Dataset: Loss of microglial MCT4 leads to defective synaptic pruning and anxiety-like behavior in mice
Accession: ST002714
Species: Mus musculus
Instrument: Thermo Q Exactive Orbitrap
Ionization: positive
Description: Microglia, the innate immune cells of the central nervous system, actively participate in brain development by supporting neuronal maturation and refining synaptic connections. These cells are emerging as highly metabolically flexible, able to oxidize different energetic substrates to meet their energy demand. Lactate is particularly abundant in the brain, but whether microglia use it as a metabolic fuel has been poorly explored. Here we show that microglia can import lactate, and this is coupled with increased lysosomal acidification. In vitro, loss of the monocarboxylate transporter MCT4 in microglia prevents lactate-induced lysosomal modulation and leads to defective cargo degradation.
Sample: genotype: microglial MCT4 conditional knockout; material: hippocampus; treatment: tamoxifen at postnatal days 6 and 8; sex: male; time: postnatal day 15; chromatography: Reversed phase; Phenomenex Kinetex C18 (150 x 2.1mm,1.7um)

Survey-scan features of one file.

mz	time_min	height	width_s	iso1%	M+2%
68.993	4.13	6.3e5	12	-	-
83.061	4.15	4.2e7	1	-	-
89.507	4.16	8.6e6	5	-	-
81.521	4.16	5.4e6	6	-	-
143.040	4.16	3.7e6	3	-	-
186.956	4.16	1.8e6	24	-	-
234.957	4.16	1.1e6	29	-	-
83.060	4.16	5.1e7	3	-	-
98.512	4.16	1.3e7	8	-	-
171.993	4.16	3.4e6	12	4	-
128.951	4.16	2.8e6	15	2	-
111.984	4.16	1.2e6	15	4	-
218.984	4.16	6.6e5	25	-	-
90.526	4.17	6.5e6	2	-	-
83.060	4.20	3.2e7	4	-	-
109.023	4.22	3.3e6	9	-	-
99.531	4.23	1.6e6	9	-	-
90.526	4.23	9.0e6	6	-	-
98.512	4.24	1.5e7	5	-	-
83.060	4.25	2.6e7	6	-	-
102.034	4.27	2.6e7	3	-	-
81.521	4.27	4.2e6	10	-	-
89.507	4.27	5.6e6	9	-	-
102.034	4.32	2.1e7	7	-	-
113.964	4.33	1.5e7	5	-	-
90.526	4.33	9.9e6	3	-	-
70.013	4.33	1.0e6	8	-	-
83.060	4.36	1.4e7	2	-	-
90.526	4.37	1.1e7	5	-	-
98.512	4.38	1.7e7	6	-	-
113.964	4.40	1.4e7	10	-	-
90.526	4.40	1.2e7	13	-	-
131.974	4.40	4.9e6	12	-	-
81.521	4.42	2.9e6	5	-	-
98.512	4.44	1.6e7	3	-	-
70.013	4.44	1.2e6	8	-	-
102.034	4.46	1.2e7	16	-	-
98.512	4.49	1.6e7	8	-	-
89.507	4.49	2.7e6	2	-	-
79.018	4.49	2.6e6	11	-	-
159.969	4.50	3.2e6	12	-	-
110.522	4.52	1.0e6	3	-	-
88.023	4.54	9.7e5	12	-	-
113.964	4.56	1.5e7	6	-	-
83.060	4.56	7.6e6	6	-	-
159.969	4.56	4.0e6	4	-	-
79.018	4.58	3.2e6	5	-	-
70.013	4.58	1.4e6	6	-	-
159.969	4.59	3.8e6	1	-	-
159.969	4.61	3.6e6	1	-	-
70.013	4.63	1.3e6	3	-	-
113.964	4.64	1.4e7	3	-	-
83.060	4.64	7.6e6	3	-	-
159.969	4.64	4.0e6	2	-	-
110.522	4.64	9.2e5	10	-	-
89.507	4.65	2.4e6	7	-	-
88.023	4.66	1.2e6	18	-	-
113.964	4.68	1.5e7	5	-	-
98.512	4.70	1.5e7	6	-	-
90.526	4.70	1.1e7	2	-	-
70.013	4.70	1.4e6	4	-	-
81.521	4.70	2.2e6	2	-	-
89.507	4.71	2.5e6	1	-	-
70.013	4.74	1.3e6	3	-	-
102.034	4.76	1.0e7	1	-	-
81.521	4.76	2.4e6	2	-	-
113.964	4.76	1.6e7	5	-	-
83.060	4.76	8.4e6	10	-	-
131.974	4.76	6.2e6	26	-	-
159.969	4.76	4.5e6	14	-	-
102.034	4.77	1.1e7	2	-	-
81.521	4.78	2.4e6	2	-	-
70.013	4.78	1.2e6	3	-	-
110.522	4.78	1.0e6	5	-	-
98.512	4.79	1.6e7	3	-	-
81.521	4.82	2.5e6	3	-	-
70.013	4.82	1.3e6	2	-	-
110.522	4.82	1.0e6	6	-	-
102.034	4.83	1.0e7	4	-	-
98.512	4.85	1.5e7	5	0	-
70.013	4.85	1.3e6	3	-	-
113.964	4.89	1.6e7	2	-	-
79.018	4.89	2.9e6	1	-	-
90.526	4.90	1.1e7	1	-	-
81.521	4.91	2.3e6	1	-	-
98.512	4.93	1.6e7	4	-	-
102.034	4.96	9.0e6	2	-	-
98.512	4.98	1.6e7	2	-	-
83.060	4.98	9.2e6	5	-	-
81.521	4.98	2.5e6	4	-	-
